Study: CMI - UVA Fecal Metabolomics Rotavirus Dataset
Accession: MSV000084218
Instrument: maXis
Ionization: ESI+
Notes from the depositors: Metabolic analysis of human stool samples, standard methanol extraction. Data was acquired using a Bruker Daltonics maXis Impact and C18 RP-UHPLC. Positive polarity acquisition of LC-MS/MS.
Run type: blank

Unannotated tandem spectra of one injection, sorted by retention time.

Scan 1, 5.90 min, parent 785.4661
1) 181.0903(4)
2) 295.2760(4)
3) 325.0067(4)
4) 336.8671(4)
5) 724.5789(5)
6) 781.5306(16)
7) 782.5284(11)
8) 783.2274(4)
9) 783.5492(8)
10) 785.4629(100)

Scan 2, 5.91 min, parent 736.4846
1) 206.1145(8)
2) 211.1292(8)
3) 233.1898(11)
4) 277.1895(8)
5) 361.1687(8)
6) 507.2443(9)
7) 534.9261(8)
8) 565.5186(8)
9) 613.6060(9)
10) 736.4891(100)

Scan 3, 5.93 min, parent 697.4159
1) 107.0436(2)
2) 266.1686(2)
3) 382.7788(2)
4) 404.7119(3)
5) 574.0688(2)
6) 574.9239(3)
7) 693.4728(10)
8) 694.4748(10)
9) 695.4878(4)
10) 697.4179(100)

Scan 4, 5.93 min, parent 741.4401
1) 75.0365(5)
2) 102.0698(6)
3) 123.0454(5)
4) 243.0867(6)
5) 250.8865(5)
6) 315.1426(7)
7) 375.9450(5)
8) 737.4971(30)
9) 738.5045(37)
10) 741.4437(100)

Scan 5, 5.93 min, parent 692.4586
1) 115.0522(22)
2) 135.0793(25)
3) 176.0013(23)
4) 177.1172(29)
5) 233.1957(24)
6) 277.2177(34)
7) 333.8085(24)
8) 651.4343(22)
9) 690.5222(23)
10) 692.4673(100)

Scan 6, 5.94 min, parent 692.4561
1) 89.0602(21)
2) 125.0889(9)
3) 133.0885(17)
4) 177.1109(11)
5) 244.0601(9)
6) 247.0906(9)
7) 270.1798(9)
8) 272.7800(12)
9) 277.2091(12)
10) 692.4578(100)

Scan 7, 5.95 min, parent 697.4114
1) 147.0807(5)
2) 219.0643(5)
3) 311.1506(5)
4) 313.0309(5)
5) 447.2364(10)
6) 504.8090(5)
7) 652.8665(5)
8) 693.4592(7)
9) 694.4698(17)
10) 697.4161(100)

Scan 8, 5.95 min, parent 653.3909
1) 148.8978(3)
2) 194.0901(3)
3) 247.0639(3)
4) 315.1442(3)
5) 492.8039(2)
6) 620.3611(3)
7) 649.4362(3)
8) 650.4612(17)
9) 651.4660(4)
10) 653.3892(100)

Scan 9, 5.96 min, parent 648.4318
1) 89.0598(41)
2) 149.1042(21)
3) 165.0898(33)
4) 233.1950(35)
5) 235.2043(22)
6) 249.1413(42)
7) 263.1161(19)
8) 323.2557(21)
9) 607.3785(20)
10) 648.4330(100)

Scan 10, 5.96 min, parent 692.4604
1) 133.0857(20)
2) 205.1091(30)
3) 214.0840(12)
4) 277.2141(11)
5) 280.9986(12)
6) 333.1873(10)
7) 344.2400(11)
8) 484.4624(11)
9) 597.7731(11)
10) 692.4515(100)

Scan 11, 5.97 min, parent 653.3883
1) 210.1267(3)
2) 307.1125(3)
3) 375.2023(3)
4) 533.7054(4)
5) 593.8461(3)
6) 607.3879(4)
7) 650.1510(3)
8) 650.4615(12)
9) 651.4545(6)
10) 653.3893(100)

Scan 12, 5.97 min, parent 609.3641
1) 137.0576(5)
2) 142.9477(4)
3) 202.0554(5)
4) 287.1008(5)
5) 497.2548(4)
6) 503.0117(4)
7) 564.4029(4)
8) 605.4189(5)
9) 606.4235(6)
10) 609.3619(100)

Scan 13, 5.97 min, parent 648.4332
1) 107.0692(24)
2) 113.1387(21)
3) 121.0670(24)
4) 133.0877(30)
5) 153.0564(17)
6) 221.0355(18)
7) 491.2941(18)
8) 559.9369(17)
9) 603.4114(20)
10) 648.4420(100)

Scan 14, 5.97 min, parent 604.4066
1) 89.0606(32)
2) 150.0734(23)
3) 177.1145(24)
4) 214.9054(25)
5) 233.1895(32)
6) 250.7967(22)
7) 277.2140(31)
8) 374.9611(20)
9) 447.2690(34)
10) 604.4040(100)

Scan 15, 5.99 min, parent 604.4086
1) 85.0266(26)
2) 89.0607(24)
3) 149.0571(21)
4) 161.0849(26)
5) 233.1955(22)
6) 277.2189(94)
7) 506.9766(21)
8) 559.3825(31)
9) 560.3979(23)
10) 604.4061(100)

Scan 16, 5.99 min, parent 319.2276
1) 109.0600(13)
2) 115.0732(17)
3) 117.0114(19)
4) 155.0276(15)
5) 157.0136(16)
6) 238.9827(18)
7) 275.1409(19)
8) 276.9385(22)
9) 277.1356(17)
10) 319.2257(100)

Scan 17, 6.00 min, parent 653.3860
1) 199.0966(6)
2) 276.1536(7)
3) 283.1114(6)
4) 289.0352(7)
5) 297.2804(6)
6) 316.9117(6)
7) 367.7715(6)
8) 392.8726(6)
9) 543.2641(9)
10) 653.3926(100)

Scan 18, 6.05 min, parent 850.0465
1) 212.9143(7)
2) 228.9116(8)
3) 245.9387(15)
4) 246.9235(11)
5) 431.9492(8)
6) 675.9841(8)
7) 695.9933(8)
8) 808.0061(100)
9) 808.9943(14)
10) 850.0493(19)

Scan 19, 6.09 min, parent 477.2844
1) 76.9296(7)
2) 132.1016(8)
3) 136.0760(7)
4) 215.0025(8)
5) 248.0483(8)
6) 362.1569(7)
7) 453.0099(8)
8) 475.2702(9)
9) 475.3203(11)
10) 477.2837(100)

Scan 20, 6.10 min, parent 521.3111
1) 84.9568(8)
2) 129.9439(11)
3) 183.1099(9)
4) 195.0244(9)
5) 266.8418(9)
6) 382.2830(10)
7) 387.9804(10)
8) 442.4919(10)
9) 507.5031(14)
10) 521.3078(100)

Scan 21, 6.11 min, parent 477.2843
1) 128.9557(5)
2) 250.9941(5)
3) 299.0638(5)
4) 341.0563(5)
5) 366.1626(5)
6) 388.9693(7)
7) 433.0830(5)
8) 439.9882(7)
9) 461.2672(10)
10) 477.2817(100)

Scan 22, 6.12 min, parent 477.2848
1) 80.9481(11)
2) 113.0608(12)
3) 140.9584(11)
4) 277.8406(12)
5) 324.9623(10)
6) 355.2167(10)
7) 397.0971(15)
8) 397.3571(14)
9) 475.3054(33)
10) 477.2843(100)

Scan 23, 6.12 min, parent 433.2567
1) 81.0720(9)
2) 248.9453(13)
3) 265.0938(9)
4) 282.8669(9)
5) 314.9646(11)
6) 321.1295(10)
7) 331.0282(11)
8) 366.7622(11)
9) 386.9328(9)
10) 433.2574(100)

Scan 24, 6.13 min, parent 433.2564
1) 173.1279(16)
2) 175.0286(12)
3) 263.9333(12)
4) 304.8170(13)
5) 319.0260(12)
6) 321.1853(16)
7) 325.1060(12)
8) 431.1917(12)
9) 431.2482(12)
10) 433.2578(100)

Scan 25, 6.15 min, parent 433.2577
1) 115.0760(14)
2) 150.8629(12)
3) 206.0984(16)
4) 207.0532(12)
5) 223.8393(13)
6) 302.8369(11)
7) 364.8620(14)
8) 368.1567(12)
9) 430.3808(13)
10) 433.2565(100)

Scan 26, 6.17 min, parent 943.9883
1) 193.0765(11)
2) 327.9775(13)
3) 355.9350(11)
4) 377.1668(12)
5) 496.6903(11)
6) 574.5734(11)
7) 645.1542(13)
8) 670.7579(11)
9) 808.7537(11)
10) 943.9838(100)

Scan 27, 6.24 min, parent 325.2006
1) 77.0011(9)
2) 95.0170(9)
3) 101.9904(5)
4) 156.8927(5)
5) 243.8882(7)
6) 261.8963(29)
7) 262.8960(6)
8) 269.1459(7)
9) 284.9165(6)
10) 325.2025(100)

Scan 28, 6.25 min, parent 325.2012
1) 77.0051(49)
2) 95.0183(59)
3) 123.0759(52)
4) 131.0288(35)
5) 179.0728(34)
6) 189.9756(36)
7) 260.9182(43)
8) 261.8985(100)
9) 277.0594(39)
10) 285.2856(36)

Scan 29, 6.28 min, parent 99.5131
1) 77.9983(6)
2) 78.9985(13)
3) 87.0031(18)
4) 88.0046(39)
5) 88.9557(8)
6) 89.0039(25)
7) 96.0109(28)
8) 97.0103(100)
9) 98.0079(33)

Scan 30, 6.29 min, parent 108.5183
1) 87.0049(100)
2) 88.0047(21)
3) 88.0279(17)
4) 95.0150(21)
5) 96.0083(22)
6) 97.0200(20)
7) 105.0159(25)
8) 106.0149(25)

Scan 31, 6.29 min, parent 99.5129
1) 76.0173(6)
2) 78.9572(8)
3) 79.0197(6)
4) 83.9972(6)
5) 87.0060(13)
6) 88.0045(82)
7) 94.0292(14)
8) 97.0100(100)
9) 97.0728(7)
10) 98.0082(16)

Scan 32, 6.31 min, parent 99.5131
1) 78.0059(8)
2) 79.0006(7)
3) 87.0064(24)
4) 88.0046(44)
5) 88.0253(8)
6) 89.0023(16)
7) 89.0549(4)
8) 96.0083(13)
9) 97.0097(100)
10) 98.0054(7)

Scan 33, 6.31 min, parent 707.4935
1) 184.0754(5)
2) 191.0756(4)
3) 334.8774(3)
4) 448.9591(4)
5) 504.3206(4)
6) 622.0426(4)
7) 645.5206(4)
8) 672.2947(3)
9) 705.3078(4)
10) 707.4968(100)

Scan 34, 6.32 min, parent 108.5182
1) 77.9991(37)
2) 86.0078(14)
3) 86.9816(15)
4) 87.0059(100)
5) 88.0043(30)
6) 96.0086(24)
7) 97.0110(24)
8) 97.8718(20)
9) 97.9515(18)
10) 100.0130(14)

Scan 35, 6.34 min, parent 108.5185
1) 78.0007(6)
2) 87.0051(100)
3) 95.0115(8)
4) 96.0104(29)
5) 96.0989(7)
6) 97.0081(19)
7) 98.0133(8)
8) 105.0168(23)
9) 105.0394(16)
10) 106.0139(6)

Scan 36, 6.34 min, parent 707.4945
1) 133.0854(8)
2) 155.8817(9)
3) 258.9157(12)
4) 317.8407(9)
5) 372.7399(9)
6) 418.8731(8)
7) 541.4778(9)
8) 552.9946(10)
9) 572.4159(9)
10) 707.4883(100)

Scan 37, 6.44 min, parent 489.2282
1) 79.0516(7)
2) 99.0470(6)
3) 105.0713(100)
4) 106.0750(9)
5) 119.0481(16)
6) 129.0545(9)
7) 215.7905(6)
8) 249.1149(11)
9) 486.1201(7)
10) 487.3570(14)

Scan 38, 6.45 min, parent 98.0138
1) 78.9981(95)
2) 83.9930(22)
3) 87.0029(100)
4) 88.0062(84)
5) 96.0082(62)

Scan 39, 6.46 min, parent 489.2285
1) 83.0485(4)
2) 105.0709(100)
3) 106.0745(4)
4) 111.0468(4)
5) 119.0510(16)
6) 121.0644(6)
7) 167.0875(4)
8) 249.1129(16)
9) 250.1275(4)
10) 487.3331(4)

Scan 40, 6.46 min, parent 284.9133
1) 109.1024(24)
2) 116.9746(21)
3) 192.8790(22)
4) 210.8621(33)
5) 231.0888(31)
6) 233.9090(22)
7) 261.9003(28)
8) 262.9043(26)
9) 279.9005(23)
10) 283.2667(100)

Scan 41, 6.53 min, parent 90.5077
1) 76.0165(30)
2) 78.9991(97)
3) 79.0176(43)
4) 87.0053(81)
5) 88.0040(28)
6) 88.0232(100)

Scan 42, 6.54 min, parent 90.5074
1) 77.9980(31)
2) 79.0184(65)
3) 85.0080(23)
4) 87.0031(41)
5) 88.0042(100)
6) 88.0234(75)

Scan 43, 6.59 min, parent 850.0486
1) 229.9245(7)
2) 241.9446(6)
3) 245.9392(8)
4) 248.9227(5)
5) 299.9309(10)
6) 593.5638(5)
7) 675.9835(12)
8) 807.9990(100)
9) 809.0062(24)
10) 850.0453(12)

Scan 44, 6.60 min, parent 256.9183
1) 102.0951(100)
2) 135.1157(67)
3) 145.9619(67)
4) 168.8933(84)
5) 181.1186(77)
6) 195.1432(65)
7) 234.8993(65)
8) 235.9269(77)
9) 239.2069(86)
10) 246.9041(79)

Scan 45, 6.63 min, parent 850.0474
1) 165.9469(6)
2) 245.9387(13)
3) 246.9202(8)
4) 317.9366(5)
5) 543.9669(8)
6) 675.9706(10)
7) 808.0008(100)
8) 809.0065(7)
9) 810.0012(9)
10) 850.0471(12)

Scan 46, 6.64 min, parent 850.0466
1) 165.9436(7)
2) 215.9772(7)
3) 245.9403(8)
4) 299.9263(8)
5) 563.9708(7)
6) 675.9875(10)
7) 693.9940(10)
8) 807.9989(100)
9) 809.0002(23)
10) 850.0389(17)

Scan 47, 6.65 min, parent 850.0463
1) 175.9913(9)
2) 227.9335(10)
3) 245.9371(26)
4) 268.0080(7)
5) 339.9412(10)
6) 563.9611(12)
7) 675.9755(12)
8) 808.0059(100)
9) 809.0107(22)
10) 850.0449(21)

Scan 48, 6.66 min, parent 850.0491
1) 227.9285(12)
2) 229.9231(7)
3) 241.9411(7)
4) 245.9402(12)
5) 299.9275(10)
6) 543.9636(11)
7) 675.9890(14)
8) 808.0070(100)
9) 808.9966(8)
10) 850.0543(11)

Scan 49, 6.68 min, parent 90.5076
1) 78.5199(39)
2) 86.5065(30)
3) 88.0068(100)
4) 88.0246(29)
5) 88.5049(39)

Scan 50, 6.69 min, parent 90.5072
1) 79.0005(46)
2) 79.0177(99)
3) 87.0033(64)
4) 88.0036(69)
5) 88.0253(100)

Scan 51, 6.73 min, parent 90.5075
1) 83.9386(42)
2) 85.0224(43)
3) 87.0042(100)
4) 88.0027(79)
5) 89.0039(11)

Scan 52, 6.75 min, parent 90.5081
1) 76.0184(20)
2) 77.9337(38)
3) 79.0187(17)
4) 88.0048(100)
5) 88.0257(35)

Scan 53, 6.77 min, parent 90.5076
1) 79.0001(66)
2) 79.0200(35)
3) 81.9968(37)
4) 83.9966(38)
5) 85.0240(32)
6) 85.9431(30)
7) 87.0052(44)
8) 88.0061(100)
9) 88.0233(59)
10) 89.0053(31)

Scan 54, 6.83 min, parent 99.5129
1) 78.9984(9)
2) 79.9978(3)
3) 87.8888(3)
4) 88.0050(80)
5) 89.0009(7)
6) 97.0104(100)
7) 97.1281(3)
8) 98.0069(20)

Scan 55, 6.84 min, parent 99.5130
1) 78.0013(8)
2) 79.0020(4)
3) 80.0455(3)
4) 88.0043(34)
5) 88.9998(7)
6) 93.0595(4)
7) 96.0087(16)
8) 97.0106(100)
9) 98.0092(22)

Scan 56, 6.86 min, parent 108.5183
1) 87.0049(94)
2) 87.9606(16)
3) 88.0061(21)
4) 89.9075(16)
5) 96.0100(33)
6) 97.0119(100)
7) 98.0166(56)
8) 106.0126(8)

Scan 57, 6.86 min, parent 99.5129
1) 76.9327(4)
2) 78.9994(10)
3) 87.0031(6)
4) 88.0047(79)
5) 89.0025(18)
6) 92.9692(5)
7) 97.0097(100)
8) 98.0068(22)

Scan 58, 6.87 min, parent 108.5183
1) 87.0058(36)
2) 88.0054(36)
3) 94.0132(33)
4) 96.0102(28)
5) 97.0103(100)
6) 98.0017(10)
7) 98.0166(14)
8) 102.0858(4)
9) 106.0164(29)

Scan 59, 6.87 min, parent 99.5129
1) 75.9248(4)
2) 78.9995(27)
3) 79.9984(15)
4) 87.0039(8)
5) 88.0053(46)
6) 88.0430(4)
7) 89.0052(14)
8) 96.0092(4)
9) 97.0101(100)
10) 98.0086(16)

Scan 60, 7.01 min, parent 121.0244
1) 79.0763(76)
2) 84.0009(76)
3) 89.0020(77)
4) 94.9034(47)
5) 98.0014(62)
6) 100.0213(70)
7) 103.0564(50)
8) 115.9675(100)
9) 116.9801(50)
10) 118.9676(83)

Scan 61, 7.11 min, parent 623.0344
1) 212.9163(46)
2) 225.9308(100)
3) 226.9157(50)
4) 227.9275(84)
5) 245.9378(76)
6) 287.9493(87)
7) 290.9236(53)
8) 292.9223(95)
9) 351.9618(51)
10) 455.9844(67)

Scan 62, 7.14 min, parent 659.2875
1) 200.8883(8)
2) 332.8799(7)
3) 352.6932(10)
4) 380.7644(7)
5) 503.5572(8)
6) 525.2427(9)
7) 590.4896(7)
8) 620.6141(8)
9) 657.5638(9)
10) 659.2925(100)

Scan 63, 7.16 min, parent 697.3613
1) 337.0256(23)
2) 393.0874(23)
3) 394.1083(9)
4) 525.1774(11)
5) 581.2487(37)
6) 637.3067(100)
7) 638.3088(44)
8) 639.3266(9)
9) 659.2925(49)
10) 660.3006(11)

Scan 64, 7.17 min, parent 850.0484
1) 155.9832(7)
2) 185.9516(7)
3) 243.9388(7)
4) 245.9424(9)
5) 248.9174(7)
6) 675.9722(7)
7) 675.9987(6)
8) 807.9983(100)
9) 808.9977(12)
10) 850.0532(12)

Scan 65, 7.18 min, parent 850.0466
1) 227.9261(7)
2) 228.9126(4)
3) 245.9355(6)
4) 248.9108(6)
5) 543.9646(5)
6) 583.9714(4)
7) 675.9750(6)
8) 808.0023(100)
9) 808.9968(22)
10) 850.0397(13)

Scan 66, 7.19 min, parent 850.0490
1) 167.9384(7)
2) 227.9271(6)
3) 299.9312(5)
4) 451.9190(4)
5) 675.9797(8)
6) 807.8792(5)
7) 807.9967(100)
8) 809.0085(28)
9) 810.0038(5)
10) 850.0458(12)

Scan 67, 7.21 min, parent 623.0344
1) 204.9742(22)
2) 212.9199(22)
3) 230.9275(32)
4) 245.9371(60)
5) 289.9459(30)
6) 309.9466(19)
7) 366.7325(19)
8) 415.9821(23)
9) 475.9904(42)
10) 623.0381(100)

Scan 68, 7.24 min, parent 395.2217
1) 116.9715(30)
2) 143.0004(26)
3) 145.0216(40)
4) 174.9982(33)
5) 176.9882(26)
6) 185.0125(26)
7) 203.1857(30)
8) 313.1715(39)
9) 349.1908(43)
10) 367.2026(100)

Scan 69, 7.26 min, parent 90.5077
1) 78.9986(11)
2) 84.9451(19)
3) 88.0036(100)
4) 89.0027(20)

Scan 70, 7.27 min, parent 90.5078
1) 78.9983(28)
2) 85.9333(21)
3) 87.0052(26)
4) 88.0042(100)
5) 88.0227(24)
6) 89.0018(23)

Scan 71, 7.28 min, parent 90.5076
1) 78.9999(42)
2) 87.0050(12)
3) 88.0036(100)
4) 88.0268(22)
5) 89.0033(34)

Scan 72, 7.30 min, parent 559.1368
1) 89.0544(8)
2) 117.9604(7)
3) 221.2342(7)
4) 223.0661(9)
5) 277.2210(7)
6) 373.1018(10)
7) 421.3408(9)
8) 512.6700(7)
9) 557.4868(7)
10) 559.1317(100)

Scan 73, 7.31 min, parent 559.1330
1) 75.0434(3)
2) 225.0636(6)
3) 262.8652(3)
4) 280.2650(4)
5) 300.0602(5)
6) 301.0584(3)
7) 357.0831(4)
8) 371.1028(3)
9) 375.1139(3)
10) 559.1305(100)

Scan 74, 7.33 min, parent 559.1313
1) 141.0913(2)
2) 223.0638(4)
3) 225.0547(4)
4) 228.0366(2)
5) 301.0608(2)
6) 355.0702(2)
7) 357.0678(3)
8) 374.0938(2)
9) 513.5716(2)
10) 559.1337(100)

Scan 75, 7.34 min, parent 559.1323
1) 223.0661(3)
2) 224.0773(2)
3) 226.0461(2)
4) 298.0799(2)
5) 299.0720(2)
6) 300.0621(2)
7) 306.1066(2)
8) 338.7961(2)
9) 373.1083(2)
10) 559.1343(100)

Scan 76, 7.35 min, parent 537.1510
1) 91.0591(29)
2) 223.0634(22)
3) 225.0445(28)
4) 251.0499(21)
5) 268.9994(16)
6) 285.0106(44)
7) 299.0648(38)
8) 355.0727(100)
9) 356.0800(28)
10) 371.0962(19)

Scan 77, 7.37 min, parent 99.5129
1) 79.0022(17)
2) 79.9989(4)
3) 80.9628(3)
4) 87.0042(8)
5) 88.0042(63)
6) 89.0017(7)
7) 97.0105(100)
8) 98.0083(10)

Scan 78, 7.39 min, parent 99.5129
1) 79.0002(14)
2) 88.0045(66)
3) 89.0035(15)
4) 97.0103(100)
5) 97.0475(5)
6) 97.1159(4)
7) 98.0087(4)

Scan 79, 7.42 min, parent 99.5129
1) 79.0017(4)
2) 84.9461(3)
3) 87.0058(7)
4) 88.0042(41)
5) 89.0017(11)
6) 93.9986(3)
7) 96.9865(4)
8) 97.0106(100)
9) 98.0086(11)

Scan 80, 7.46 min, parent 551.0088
1) 115.9625(100)
2) 117.9592(31)
3) 135.9720(31)
4) 247.9333(44)
5) 299.9323(32)
6) 472.9860(36)
7) 480.9836(32)
8) 528.4897(52)
9) 528.9940(83)
10) 549.3024(36)

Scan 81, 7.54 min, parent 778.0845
1) 167.9422(9)
2) 173.9954(10)
3) 237.1455(9)
4) 243.9456(17)
5) 300.0604(10)
6) 358.9481(9)
7) 460.9953(10)
8) 541.9606(15)
9) 608.6449(10)
10) 693.9912(100)

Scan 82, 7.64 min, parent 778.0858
1) 123.0419(18)
2) 176.9908(18)
3) 279.1695(16)
4) 449.9607(35)
5) 561.9774(19)
6) 606.5477(16)
7) 689.5259(25)
8) 694.0013(100)
9) 694.9846(26)
10) 736.0443(28)

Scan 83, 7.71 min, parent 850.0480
1) 185.9463(4)
2) 212.9139(3)
3) 227.9277(6)
4) 228.9095(4)
5) 563.9669(3)
6) 675.9820(11)
7) 808.0004(100)
8) 809.0032(20)
9) 810.0107(4)
10) 850.0492(7)

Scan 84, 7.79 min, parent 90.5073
1) 78.9997(49)
2) 88.0048(100)
3) 88.5034(15)

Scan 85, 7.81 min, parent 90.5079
1) 78.9951(54)
2) 87.0059(48)
3) 88.0041(100)
4) 89.0040(39)

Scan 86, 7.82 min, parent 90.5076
1) 78.9975(16)
2) 83.9922(16)
3) 88.0056(100)
4) 89.0043(13)

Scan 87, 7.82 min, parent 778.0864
1) 205.9301(13)
2) 215.9659(16)
3) 314.8894(14)
4) 394.1865(14)
5) 456.6566(16)
6) 541.9750(15)
7) 580.0111(14)
8) 693.9896(100)
9) 736.0460(34)
10) 737.0475(17)

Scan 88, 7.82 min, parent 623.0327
1) 125.9951(33)
2) 227.9260(46)
3) 243.9464(55)
4) 246.9243(52)
5) 247.9337(45)
6) 351.9599(41)
7) 393.9760(51)
8) 413.9817(33)
9) 540.0097(68)
10) 623.0343(100)

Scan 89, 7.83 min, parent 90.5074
1) 77.9342(19)
2) 77.9967(7)
3) 80.0023(23)
4) 88.0039(100)
5) 89.0055(26)

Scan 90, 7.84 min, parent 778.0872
1) 97.0609(19)
2) 195.0070(35)
3) 223.9334(20)
4) 235.9513(19)
5) 561.9727(22)
6) 605.5444(17)
7) 693.9897(100)
8) 695.0175(16)
9) 736.0368(28)
10) 737.0591(16)

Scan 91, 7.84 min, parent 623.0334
1) 212.9183(100)
2) 225.9330(57)
3) 229.9249(58)
4) 245.9380(74)
5) 247.9368(74)
6) 248.9846(57)
7) 331.9549(80)
8) 540.0067(61)
9) 558.0078(78)
10) 623.0408(96)

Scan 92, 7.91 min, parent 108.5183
1) 79.0930(11)
2) 79.9371(17)
3) 88.0027(18)
4) 89.0022(20)
5) 97.0116(74)
6) 98.0137(45)
7) 98.0316(12)
8) 106.0150(100)
9) 107.0151(16)

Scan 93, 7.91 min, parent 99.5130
1) 78.9994(9)
2) 79.9988(4)
3) 83.9984(5)
4) 88.0053(62)
5) 89.0012(6)
6) 94.0296(3)
7) 97.0107(100)
8) 98.0079(21)

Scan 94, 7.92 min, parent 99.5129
1) 79.9971(4)
2) 83.9989(7)
3) 88.0046(69)
4) 89.0032(14)
5) 92.9511(5)
6) 96.0079(4)
7) 97.0109(100)
8) 98.0084(19)

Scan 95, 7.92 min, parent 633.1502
1) 197.0182(12)
2) 230.0334(14)
3) 255.1194(9)
4) 281.0079(10)
5) 367.7019(9)
6) 373.0732(10)
7) 373.1049(14)
8) 497.1711(14)
9) 501.6503(10)
10) 633.1575(100)

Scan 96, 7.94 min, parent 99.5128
1) 78.9988(11)
2) 88.0055(45)
3) 89.0030(9)
4) 93.0017(7)
5) 97.0106(100)
6) 98.0070(33)

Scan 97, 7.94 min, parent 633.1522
1) 137.0999(6)
2) 193.0869(5)
3) 209.0933(5)
4) 299.0606(15)
5) 313.9026(5)
6) 356.0710(5)
7) 357.0719(18)
8) 399.0060(5)
9) 567.6981(5)
10) 633.1530(100)

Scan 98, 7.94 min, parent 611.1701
1) 191.0019(39)
2) 223.0645(49)
3) 225.0413(40)
4) 285.0089(51)
5) 299.0685(31)
6) 355.0690(100)
7) 356.0709(30)
8) 357.0685(34)
9) 371.1020(56)
10) 609.3661(73)

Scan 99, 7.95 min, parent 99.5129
1) 79.0000(17)
2) 81.0666(4)
3) 88.0051(22)
4) 89.0035(7)
5) 97.0102(100)
6) 97.9548(4)
7) 98.0015(4)

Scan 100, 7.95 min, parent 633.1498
1) 149.0477(3)
2) 167.0529(4)
3) 225.0486(4)
4) 266.9982(4)
5) 286.0077(5)
6) 357.0715(14)
7) 361.0411(4)
8) 371.1111(5)
9) 373.1026(6)
10) 633.1530(100)

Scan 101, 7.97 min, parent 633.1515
1) 209.0085(2)
2) 223.0639(5)
3) 225.0447(4)
4) 282.0492(3)
5) 299.0635(4)
6) 355.0708(3)
7) 357.0745(7)
8) 373.0977(5)
9) 445.1229(3)
10) 633.1514(100)

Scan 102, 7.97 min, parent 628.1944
1) 207.0312(49)
2) 209.0123(23)
3) 223.0646(66)
4) 225.0435(63)
5) 227.0238(21)
6) 266.9991(37)
7) 299.0638(67)
8) 355.0729(83)
9) 371.1028(100)
10) 373.1030(41)

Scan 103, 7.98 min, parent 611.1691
1) 223.0657(41)
2) 225.0409(45)
3) 266.9996(34)
4) 285.0128(38)
5) 299.0630(40)
6) 355.0726(73)
7) 356.0764(30)
8) 357.0651(28)
9) 371.0992(62)
10) 609.3660(100)

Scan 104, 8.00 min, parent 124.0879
1) 77.0395(8)
2) 95.0823(11)
3) 98.9571(5)
4) 115.9659(7)
5) 116.9706(34)
6) 117.9614(8)
7) 124.0888(100)

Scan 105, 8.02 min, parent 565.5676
1) 281.2982(24)
2) 282.2830(100)
3) 283.2825(32)
4) 299.3098(50)
5) 300.3168(11)
6) 309.3286(43)
7) 310.3110(89)
8) 311.3142(27)
9) 327.3380(93)
10) 565.5635(75)

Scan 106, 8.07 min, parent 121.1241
1) 79.9966(60)
2) 83.9963(45)
3) 92.9488(38)
4) 95.0463(51)
5) 109.0148(43)
6) 115.9654(100)
7) 117.9582(79)
8) 117.9736(35)
9) 118.0229(75)
10) 118.9695(39)

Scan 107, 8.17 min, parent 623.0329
1) 225.9311(24)
2) 228.9061(31)
3) 243.9372(42)
4) 247.9352(34)
5) 331.9548(27)
6) 413.9833(28)
7) 415.9712(29)
8) 455.9902(32)
9) 540.0057(34)
10) 623.0333(100)

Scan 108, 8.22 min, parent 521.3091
1) 95.0860(77)
2) 97.1033(87)
3) 177.9750(100)
4) 184.0848(98)
5) 226.8875(88)
6) 228.0328(87)
7) 238.9844(75)
8) 239.0962(73)
9) 385.7461(79)
10) 465.9668(73)

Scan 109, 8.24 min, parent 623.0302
1) 212.9180(38)
2) 223.0556(60)
3) 227.9282(60)
4) 245.9376(69)
5) 476.0084(37)
6) 509.1930(37)
7) 540.0118(47)
8) 565.2501(35)
9) 621.3192(47)
10) 623.0305(100)

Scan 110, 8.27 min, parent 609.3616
1) 147.1049(9)
2) 185.0082(8)
3) 213.0428(8)
4) 268.9768(8)
5) 283.1327(10)
6) 339.1944(10)
7) 341.1706(9)
8) 355.0625(7)
9) 537.0005(7)
10) 609.3613(100)

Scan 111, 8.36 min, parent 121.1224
1) 79.0788(27)
2) 88.0056(100)
3) 97.0150(64)
4) 98.0005(48)
5) 102.9383(22)
6) 115.9665(59)

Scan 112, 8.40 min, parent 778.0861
1) 147.9802(15)
2) 173.0072(17)
3) 223.9341(19)
4) 226.9205(17)
5) 429.9657(14)
6) 561.9751(23)
7) 605.5438(15)
8) 693.9973(100)
9) 694.9852(24)
10) 736.0394(40)

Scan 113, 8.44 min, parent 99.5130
1) 83.9976(8)
2) 84.9928(7)
3) 86.9407(4)
4) 88.0046(67)
5) 94.0782(4)
6) 97.0108(100)
7) 98.0067(13)

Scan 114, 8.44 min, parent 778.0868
1) 162.9071(14)
2) 246.9256(18)
3) 449.9570(16)
4) 605.5734(19)
5) 693.9344(16)
6) 693.9913(100)
7) 694.9962(22)
8) 736.0430(25)
9) 737.0358(16)
10) 774.5231(25)

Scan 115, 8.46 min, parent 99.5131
1) 79.9959(5)
2) 88.0043(50)
3) 89.0013(17)
4) 93.0037(6)
5) 96.0133(7)
6) 97.0105(100)
7) 98.0079(13)

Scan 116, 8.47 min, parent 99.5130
1) 76.9416(5)
2) 78.9994(9)
3) 83.0512(8)
4) 88.0049(67)
5) 89.0042(16)
6) 93.9999(10)
7) 97.0091(100)
8) 97.9890(8)
9) 98.0078(30)

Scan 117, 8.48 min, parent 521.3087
1) 111.0821(8)
2) 155.0784(8)
3) 180.9856(7)
4) 182.1035(8)
5) 190.9052(9)
6) 223.0760(9)
7) 248.9819(8)
8) 501.4612(12)
9) 519.2436(9)
10) 521.3090(100)

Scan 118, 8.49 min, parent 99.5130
1) 78.9995(5)
2) 87.0044(3)
3) 88.0056(52)
4) 89.0043(5)
5) 97.0105(100)
6) 97.0819(4)
7) 97.9698(4)
8) 98.0082(23)
